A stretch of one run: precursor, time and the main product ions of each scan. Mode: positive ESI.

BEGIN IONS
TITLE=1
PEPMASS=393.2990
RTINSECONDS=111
113.1312 11
144.0918 12
149.0301 10
163.9803 9
173.0173 10
192.9862 9
228.8836 9
240.9127 9
241.0551 9
261.1588 13
279.9222 10
326.8997 9
331.8604 9
344.8934 10
375.8480 10
381.0372 12
390.9580 10
393.2968 100
END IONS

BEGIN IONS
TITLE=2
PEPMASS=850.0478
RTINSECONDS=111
172.8543 12
244.9236 14
248.0348 14
254.9738 14
266.8534 12
266.9058 12
476.3502 16
530.8560 13
532.7828 12
604.4252 18
622.0339 29
723.9742 18
752.9536 16
808.0043 100
809.0045 21
824.8833 15
845.8873 13
850.0388 22
END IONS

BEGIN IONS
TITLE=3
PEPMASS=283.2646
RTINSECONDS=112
85.1067 26
95.0870 26
127.8618 28
149.0128 28
162.9912 28
164.9837 48
192.9859 54
208.8883 28
214.8961 27
226.8961 27
237.0046 51
239.0192 53
246.8681 27
247.2448 38
248.9590 29
253.9955 27
275.1223 27
283.2653 100
END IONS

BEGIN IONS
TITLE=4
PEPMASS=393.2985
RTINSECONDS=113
129.0005 12
181.9418 14
189.8643 17
206.9349 20
230.8916 26
234.9100 19
242.9870 13
253.8826 14
266.9119 14
271.9056 13
281.8694 14
288.9306 16
322.0240 12
336.9469 16
345.1902 13
347.1859 15
385.0215 14
393.2954 100
END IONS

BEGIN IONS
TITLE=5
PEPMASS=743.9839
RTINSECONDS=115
188.0059 15
208.8874 15
267.9380 16
411.8914 19
419.3454 17
460.8458 15
460.8730 15
490.7409 15
498.0036 20
561.9987 17
602.0259 17
620.6980 20
628.5103 17
669.2655 16
681.8818 15
701.9566 100
703.9691 34
743.9847 36
END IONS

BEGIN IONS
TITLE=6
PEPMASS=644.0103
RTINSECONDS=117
195.0867 8
203.8533 9
251.8425 9
292.0790 9
304.9793 12
361.0138 9
363.9748 15
441.9062 17
451.9250 11
512.6891 10
540.2890 14
542.4623 12
544.6539 10
557.8553 11
587.8319 8
616.8852 12
622.0376 10
644.0078 100
END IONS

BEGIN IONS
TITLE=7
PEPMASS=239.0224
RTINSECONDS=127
105.9589 10
112.0294 17
137.1318 11
146.9787 22
148.9850 13
159.9724 14
163.1517 11
164.9868 100
165.9993 13
181.9538 14
190.0048 11
192.9809 58
193.9864 12
194.9901 10
207.9946 13
222.9063 10
223.0969 10
239.0202 55
END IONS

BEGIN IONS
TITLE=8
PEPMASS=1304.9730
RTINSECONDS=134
182.9979 17
183.1183 14
186.9631 18
273.8716 13
338.9120 15
440.8842 13
562.0033 31
582.0109 19
602.0336 22
644.0292 15
681.6813 13
681.9476 38
683.9605 38
701.9626 100
703.9577 76
704.9630 30
836.2990 16
1304.9683 71
END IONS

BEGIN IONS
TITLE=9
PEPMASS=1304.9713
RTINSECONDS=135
232.9937 13
352.9448 13
392.8632 10
560.9816 11
582.0075 18
602.0295 20
622.0339 15
637.9445 14
639.9468 10
685.9545 12
691.9459 10
701.9639 100
702.9676 13
703.9620 25
711.9658 16
1088.5521 12
1176.9537 11
1304.9589 41
END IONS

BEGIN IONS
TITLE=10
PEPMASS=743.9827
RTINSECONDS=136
163.0056 15
279.9341 15
292.9602 15
330.1827 17
385.3800 16
488.3483 17
509.9198 15
531.2332 16
542.5238 18
582.0148 24
602.0202 16
643.9995 16
681.9556 50
684.0602 21
698.3210 16
701.9580 100
740.9680 21
743.9925 18
END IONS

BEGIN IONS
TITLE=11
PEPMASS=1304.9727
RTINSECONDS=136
269.9340 21
324.9531 14
497.7107 10
562.0231 39
602.0227 31
619.9684 10
655.7537 13
663.9512 25
681.9554 22
683.9771 36
684.5818 11
701.9721 100
702.9855 25
703.9343 10
713.9736 17
891.1616 10
998.6973 12
1304.9731 21
END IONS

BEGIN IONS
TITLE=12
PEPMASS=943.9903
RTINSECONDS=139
211.9527 14
238.9267 18
248.7883 14
435.7923 9
436.8153 14
477.6792 17
517.9915 9
591.7221 13
622.0322 10
627.2197 13
679.7483 14
700.3399 13
706.9784 17
733.6684 11
739.2186 10
739.3448 9
755.4269 11
943.9855 100
END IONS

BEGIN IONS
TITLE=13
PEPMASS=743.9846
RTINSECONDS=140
269.9385 22
295.9536 21
373.9579 19
406.9735 21
522.9138 18
543.1310 18
599.9128 19
602.0105 22
604.7856 18
622.0262 19
637.9500 30
644.0076 21
681.9566 20
683.9495 23
701.9643 100
702.9639 38
703.9539 30
743.9781 19
END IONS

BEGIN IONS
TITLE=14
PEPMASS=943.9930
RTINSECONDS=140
289.0624 11
290.8061 15
493.0984 12
498.9163 10
523.7463 12
602.0095 14
642.5897 9
702.5937 10
739.5864 10
765.9961 9
786.2048 11
803.3833 10
822.1957 13
827.1424 10
862.6336 12
879.1644 12
893.8266 11
943.9946 100
END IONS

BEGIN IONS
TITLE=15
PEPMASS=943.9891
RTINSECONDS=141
140.9104 13
168.9392 16
338.1511 12
360.7157 13
391.8602 16
436.8176 12
474.0903 13
535.3109 16
573.0961 16
651.8045 14
658.0427 13
706.1121 13
745.5664 16
762.3110 12
781.6376 12
824.8655 14
923.0272 15
943.9893 100
END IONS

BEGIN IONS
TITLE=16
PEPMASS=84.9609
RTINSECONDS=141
84.0468 16
84.9614 100
85.0248 11
85.0492 6
END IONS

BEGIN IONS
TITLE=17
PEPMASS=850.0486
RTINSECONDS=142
145.8936 12
174.9014 10
227.9252 10
245.9364 12
248.8588 11
267.0687 10
339.9505 11
557.6522 10
619.0284 12
630.7440 18
638.6950 14
659.1343 12
675.9808 23
749.6378 10
775.3967 12
807.9980 100
809.0195 31
850.0450 13
END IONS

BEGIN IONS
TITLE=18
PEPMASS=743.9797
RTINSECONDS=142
142.9766 16
176.0155 21
239.0582 21
310.7408 17
335.9300 18
433.8867 20
455.9741 19
576.7229 18
588.9837 19
617.9813 20
644.0068 19
672.3205 27
683.9354 20
692.7070 20
701.8533 19
701.9711 100
703.9608 40
740.9636 21
END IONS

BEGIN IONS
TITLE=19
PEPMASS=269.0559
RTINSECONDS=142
85.0603 15
86.9772 12
131.0009 69
132.0083 16
134.9656 16
136.9050 33
149.0119 43
152.8956 14
172.9839 12
177.0095 100
183.0945 15
207.9108 13
210.9678 18
223.0393 13
228.1467 13
242.9400 23
243.0354 15
248.0772 21
END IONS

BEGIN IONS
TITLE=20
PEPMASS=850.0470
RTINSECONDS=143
173.9926 13
231.9752 11
232.9286 11
262.8197 10
277.2213 13
291.9353 9
432.9551 9
479.7585 17
563.9803 11
583.9760 12
622.0278 14
646.2740 10
662.6270 16
675.9762 11
760.7004 11
780.8253 12
808.0066 100
808.9952 35
END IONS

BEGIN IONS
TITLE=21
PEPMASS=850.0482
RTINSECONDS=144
133.9853 14
208.9631 12
245.9370 15
248.9209 21
284.7947 11
297.2469 12
444.8663 14
494.2331 12
558.7602 12
584.8602 14
586.5734 14
660.7125 16
696.6602 15
743.7919 18
807.9985 100
808.5911 13
809.0148 22
850.0436 52
END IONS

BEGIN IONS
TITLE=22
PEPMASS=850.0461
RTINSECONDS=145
153.9863 8
184.9927 8
210.9158 8
243.9407 9
246.9213 15
248.9176 9
320.9142 9
393.2061 9
418.7464 11
432.9287 9
583.7770 9
584.7361 13
675.9670 15
687.1185 10
734.6739 9
807.9976 100
809.0092 15
845.4517 9
END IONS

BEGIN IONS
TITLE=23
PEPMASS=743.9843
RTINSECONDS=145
206.9669 28
223.9307 16
232.9168 21
322.9942 16
404.4781 21
419.7975 15
451.2741 20
455.9865 18
467.8077 17
533.6622 18
562.0186 21
577.7830 16
618.7926 16
695.9794 23
701.9630 100
702.9410 16
703.9633 50
743.9772 31
END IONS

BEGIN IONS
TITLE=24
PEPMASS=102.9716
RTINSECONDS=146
84.9623 100
102.9748 12
END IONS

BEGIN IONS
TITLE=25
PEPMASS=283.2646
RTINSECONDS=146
81.0691 10
111.8728 13
123.0790 15
146.9754 14
164.9886 28
192.9806 54
195.9137 11
196.9222 10
210.9580 12
218.8861 11
221.9672 10
235.9081 11
237.0147 12
237.9765 14
239.0198 100
263.8960 11
276.9069 10
283.2650 35
END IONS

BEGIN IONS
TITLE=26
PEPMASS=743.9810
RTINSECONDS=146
170.9892 13
247.8939 14
272.9215 15
326.9271 16
366.7625 15
393.9705 26
474.1268 22
581.9288 22
603.0811 15
637.9734 15
644.0049 15
654.0108 20
675.0063 16
681.9515 23
701.8406 18
701.9517 58
703.9788 14
743.9765 100
END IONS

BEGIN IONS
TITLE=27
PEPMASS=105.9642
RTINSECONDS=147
87.9488 7
88.9328 100
88.9555 4
89.9353 6
93.0224 9
97.0101 9
103.9591 7
END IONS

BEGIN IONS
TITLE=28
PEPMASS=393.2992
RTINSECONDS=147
184.9746 17
193.8331 14
202.8561 17
210.9217 17
215.0966 15
239.0998 17
257.8778 21
261.0426 14
311.9137 16
314.8614 15
324.8802 15
326.8347 16
327.1589 17
345.1206 22
348.2097 24
368.8339 17
380.2935 16
393.2957 100
END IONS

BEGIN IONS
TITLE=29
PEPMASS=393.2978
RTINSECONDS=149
129.0551 13
134.9322 17
164.9838 16
229.0391 14
230.8455 20
248.9410 22
271.8979 15
296.9513 18
299.0126 17
310.8138 14
319.9531 13
329.1748 56
347.0468 15
366.8490 13
366.9335 15
367.1097 15
378.9670 18
393.3001 100
END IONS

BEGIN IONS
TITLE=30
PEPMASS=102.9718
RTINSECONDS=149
84.0827 6
84.9340 4
84.9608 100
86.9375 6
97.0281 12
102.9687 13
END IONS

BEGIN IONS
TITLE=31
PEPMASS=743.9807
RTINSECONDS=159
276.9730 15
311.9466 27
314.7660 24
368.8308 21
456.8833 18
505.3685 17
508.3331 17
593.8785 20
599.9410 23
602.0312 16
610.4034 21
612.8718 16
619.9287 25
701.9655 84
703.0209 27
703.9054 20
703.9532 32
743.9824 100
END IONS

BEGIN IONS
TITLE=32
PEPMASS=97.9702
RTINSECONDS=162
79.0007 20
80.9944 9
82.9980 30
84.9597 25
87.0046 97
96.0109 100
END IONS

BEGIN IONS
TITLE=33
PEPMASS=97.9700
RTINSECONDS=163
81.9417 16
84.0198 21
87.0050 100
93.0220 19
96.0092 49
END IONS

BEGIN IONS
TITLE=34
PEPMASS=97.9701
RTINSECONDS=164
78.0007 36
87.0050 100
88.0048 10
90.9506 9
93.0205 16
96.0092 66
END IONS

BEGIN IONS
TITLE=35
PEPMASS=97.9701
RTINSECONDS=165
78.0008 28
82.9992 11
84.9589 11
86.0080 30
87.0054 100
96.0119 96
END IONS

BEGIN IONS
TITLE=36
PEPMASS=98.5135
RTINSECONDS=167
80.9750 7
82.9993 7
86.0082 31
87.0061 77
88.0051 7
90.9932 6
96.0111 100
97.0122 12
END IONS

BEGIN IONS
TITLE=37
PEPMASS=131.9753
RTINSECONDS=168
80.9945 13
84.9607 100
89.0024 10
90.9054 13
93.0208 11
98.9650 10
102.9691 19
104.0114 11
106.0238 10
108.9121 11
112.9562 18
113.9620 38
115.9661 12
121.0336 12
121.9661 13
122.0165 20
128.0426 13
131.9748 33
END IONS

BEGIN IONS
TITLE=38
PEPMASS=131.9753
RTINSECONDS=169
81.0102 17
84.9614 100
89.9397 24
90.9442 40
97.0753 20
97.9588 17
99.0107 15
111.0203 26
112.0302 45
112.9569 20
113.9632 91
114.9629 37
115.9462 14
116.0047 15
121.0359 17
122.0180 17
130.0304 14
131.9745 89
END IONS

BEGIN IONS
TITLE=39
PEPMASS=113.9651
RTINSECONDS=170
82.0182 3
86.0727 3
86.9382 2
87.0016 2
88.9531 1
89.9411 2
90.0201 2
90.9484 30
91.0056 4
93.0226 2
97.9702 3
100.9495 2
105.9301 3
108.9590 7
113.9650 100
END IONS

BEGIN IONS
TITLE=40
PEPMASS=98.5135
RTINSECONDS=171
78.0003 23
87.0050 100
88.0057 4
88.0238 2
95.0136 4
96.0109 68
97.0122 10
END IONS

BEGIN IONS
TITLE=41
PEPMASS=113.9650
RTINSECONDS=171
82.9969 3
87.0057 3
90.9483 26
91.0016 3
91.0243 3
93.9856 3
97.9718 3
99.0047 7
99.0270 3
100.9445 10
100.9695 3
101.9453 3
102.9525 2
103.0099 3
103.9573 3
108.9607 3
111.0213 3
113.9649 100
END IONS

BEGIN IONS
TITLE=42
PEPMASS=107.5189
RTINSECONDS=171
77.0030 33
82.0001 18
84.0152 63
87.0051 24
88.9342 100
89.9412 19
90.9501 8
93.0188 47
95.0113 15
97.0232 5
99.9387 15
102.0249 41
105.0290 28
END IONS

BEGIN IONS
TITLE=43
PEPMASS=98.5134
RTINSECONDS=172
78.0008 19
82.9969 5
86.0066 5
87.0057 100
88.0045 3
90.9491 3
95.0150 5
96.0108 99
97.0107 9
END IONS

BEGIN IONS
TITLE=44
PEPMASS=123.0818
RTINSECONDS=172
80.9417 3
88.0244 6
90.9509 4
97.0279 3
99.9493 8
108.9596 3
112.1450 3
113.9659 46
114.9673 2
115.9470 3
117.9616 5
123.0818 100
END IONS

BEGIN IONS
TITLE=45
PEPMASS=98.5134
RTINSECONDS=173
77.0037 2
78.0013 17
79.0197 2
82.9987 3
86.0084 11
87.0058 100
88.0065 10
88.0256 10
95.0112 4
96.0112 64
97.0106 5
END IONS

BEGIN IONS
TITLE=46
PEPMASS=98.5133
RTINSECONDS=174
78.0003 11
82.9987 2
84.9596 3
86.0084 2
87.0051 100
88.0059 3
90.9544 2
96.0105 56
END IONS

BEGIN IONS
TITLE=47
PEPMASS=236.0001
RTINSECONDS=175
117.0592 21
139.0312 18
150.9749 23
154.9402 41
164.9865 76
165.9839 20
167.0213 21
177.0091 100
190.9750 23
191.0583 22
193.9908 19
195.0170 57
196.9200 22
200.9856 24
207.8323 18
211.9299 30
214.9456 19
234.1367 18
END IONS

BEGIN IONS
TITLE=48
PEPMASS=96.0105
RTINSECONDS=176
77.0042 9
77.9994 8
84.0116 9
86.0076 27
87.0060 100
88.0064 9
93.0207 42
96.0106 75
END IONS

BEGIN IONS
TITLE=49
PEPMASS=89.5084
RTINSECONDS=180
77.9998 19
79.0198 3
81.9402 2
82.9987 6
86.0076 4
87.0053 100
88.0069 7
END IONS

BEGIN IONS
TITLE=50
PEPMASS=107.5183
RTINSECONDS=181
77.0015 20
77.9990 20
79.0011 14
84.0161 16
85.0062 17
86.0057 75
86.9759 10
87.0062 82
88.9332 100
89.9412 32
89.9651 15
93.0214 53
95.0146 78
96.0119 34
105.0692 12
END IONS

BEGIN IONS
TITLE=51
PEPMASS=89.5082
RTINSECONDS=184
77.9996 13
79.0188 3
82.9981 4
87.0056 100
88.0068 3
END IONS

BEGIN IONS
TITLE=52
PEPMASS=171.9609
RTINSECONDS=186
84.9611 100
108.9619 23
109.9612 26
111.0756 19
112.0304 21
125.0978 22
130.0086 25
131.9305 96
132.0030 33
137.0053 19
139.0246 18
143.9958 26
148.9794 18
149.0129 32
149.9414 34
150.0180 49
153.9489 41
169.0511 20
END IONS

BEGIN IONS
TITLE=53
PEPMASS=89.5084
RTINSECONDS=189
77.9998 10
86.0073 3
87.0055 100
END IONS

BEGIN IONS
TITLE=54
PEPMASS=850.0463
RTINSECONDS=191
175.9909 8
185.0446 7
193.0037 7
402.7468 11
443.7205 8
453.2098 10
475.9244 8
534.7660 8
543.1026 9
613.7755 7
617.7834 8
631.1497 8
684.2651 8
696.7532 8
733.8640 9
796.4957 9
808.0005 100
808.9976 12
END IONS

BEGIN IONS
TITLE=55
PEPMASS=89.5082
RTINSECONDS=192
77.9999 9
86.0069 5
87.0053 100
END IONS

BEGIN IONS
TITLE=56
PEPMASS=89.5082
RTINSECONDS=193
78.0002 15
82.9984 4
86.0081 3
87.0056 100
88.0054 2
END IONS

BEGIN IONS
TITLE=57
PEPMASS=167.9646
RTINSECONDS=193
84.9625 100
86.9636 14
105.9648 36
107.0916 20
109.0658 52
111.9871 15
114.9562 14
120.9754 17
123.0813 23
125.9884 34
127.0788 14
144.0020 32
149.9544 17
151.0769 17
151.0990 37
162.0021 21
163.0227 20
167.9639 27
END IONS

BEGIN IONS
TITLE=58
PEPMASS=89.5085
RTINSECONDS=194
77.9998 15
82.9972 3
86.0069 9
87.0054 100
END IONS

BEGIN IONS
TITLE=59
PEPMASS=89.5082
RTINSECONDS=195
77.0032 2
77.9995 14
79.0210 8
86.0077 7
87.0056 100
END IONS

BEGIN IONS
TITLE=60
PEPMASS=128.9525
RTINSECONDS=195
79.0116 16
82.0642 14
83.0859 16
86.9654 12
89.9621 19
94.0233 16
96.9958 12
97.0116 11
98.9782 9
107.0175 11
108.0436 12
116.9534 13
117.0203 13
117.9330 16
118.9668 33
119.0247 10
127.0150 23
128.9536 100
END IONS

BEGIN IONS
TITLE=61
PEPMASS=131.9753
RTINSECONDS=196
84.9622 8
85.9455 7
88.0147 10
90.9040 19
90.9499 11
97.0093 16
99.0149 15
100.9417 7
104.0091 10
108.9581 8
112.0321 18
113.9641 100
114.9642 9
121.0345 14
121.9684 43
123.9639 8
125.9615 10
131.9737 53
END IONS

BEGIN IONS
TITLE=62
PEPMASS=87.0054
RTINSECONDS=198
77.0027 85
77.9996 46
82.9815 36
83.9885 52
84.0190 58
85.0156 46
87.0053 100
END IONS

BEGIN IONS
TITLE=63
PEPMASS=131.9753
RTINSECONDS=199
79.0120 9
79.9992 18
82.9978 12
86.9781 12
88.0061 29
93.0198 20
97.0126 11
99.0140 15
100.0137 20
103.9555 12
106.0276 14
110.0147 9
112.0285 36
113.9660 100
117.9592 12
121.0276 9
121.9678 57
131.9754 82
END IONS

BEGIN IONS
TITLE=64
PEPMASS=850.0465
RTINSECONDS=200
244.9237 12
255.8918 10
293.9448 10
319.9390 11
329.9098 10
452.8981 13
454.7336 10
472.7103 14
510.3375 9
612.7737 12
624.8691 12
667.8792 16
675.9736 18
752.8075 13
773.2370 11
807.9951 100
808.9861 21
850.0552 23
END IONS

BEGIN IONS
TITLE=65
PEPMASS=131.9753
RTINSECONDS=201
80.9957 11
84.9612 15
88.0176 13
90.9044 15
93.0230 27
99.0108 13
100.9428 18
103.0230 10
104.0115 12
109.0168 13
112.0316 29
113.0628 10
113.9644 43
118.0492 19
121.9682 100
122.0225 21
126.9662 10
129.9822 11
END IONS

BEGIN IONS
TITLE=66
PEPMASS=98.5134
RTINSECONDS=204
78.0002 16
82.9994 3
86.0086 3
87.0057 100
96.0109 72
97.0122 5
END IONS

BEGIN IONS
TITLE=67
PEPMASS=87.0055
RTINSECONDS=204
75.0122 80
77.0022 100
80.0127 59
81.9991 31
87.0040 80
END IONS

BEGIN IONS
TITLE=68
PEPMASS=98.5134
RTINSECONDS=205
78.0000 17
82.9973 3
86.0081 5
87.0053 100
88.0076 4
95.0101 3
96.0106 80
97.0116 4
END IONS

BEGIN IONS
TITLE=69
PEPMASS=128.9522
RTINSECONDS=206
78.0006 23
87.0067 90
88.9322 25
88.9802 25
92.9030 22
100.9454 22
106.9417 8
110.0203 24
111.0608 22
111.9684 18
112.0826 19
115.9437 23
118.9419 40
118.9740 19
122.9652 25
125.0065 29
128.9498 100
END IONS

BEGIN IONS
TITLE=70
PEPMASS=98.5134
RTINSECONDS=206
78.0004 14
82.9967 3
86.0076 6
87.0053 100
88.0049 4
90.9483 2
95.9889 2
96.0104 96
97.0102 5
END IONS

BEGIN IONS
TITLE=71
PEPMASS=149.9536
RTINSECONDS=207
85.0317 5
90.8968 3
95.0825 5
100.9932 4
105.9635 100
107.9293 3
107.9613 14
108.0406 3
109.0670 4
114.9323 4
118.9685 3
121.9681 4
122.0976 4
123.0804 4
127.9939 6
132.9661 4
134.9747 4
136.0361 4
END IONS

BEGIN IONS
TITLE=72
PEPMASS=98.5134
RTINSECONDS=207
77.9999 14
82.9979 3
87.0053 100
95.0129 6
96.0103 53
97.0127 5
END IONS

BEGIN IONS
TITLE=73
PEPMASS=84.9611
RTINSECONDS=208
84.0494 5
84.9596 100
END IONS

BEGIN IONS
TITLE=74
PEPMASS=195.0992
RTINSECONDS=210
108.9620 8
109.9591 63
113.9666 14
135.0428 9
137.0603 7
137.0982 7
146.0001 6
147.9644 6
152.9548 7
153.0013 6
153.9502 100
165.9875 11
170.9607 13
171.9601 82
172.9435 8
184.0024 8
190.9773 6
195.0973 95
END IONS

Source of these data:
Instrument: maXis 4G
Study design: Plasma from portal vein and peripheral blood of germ-free and specific-pathogen-free mice was profiled to see how the gut microbiota shapes circulating metabolites such as bile acids. Each sample was run undiluted and at 10x dilution.
Sample: run type: blank
Dataset: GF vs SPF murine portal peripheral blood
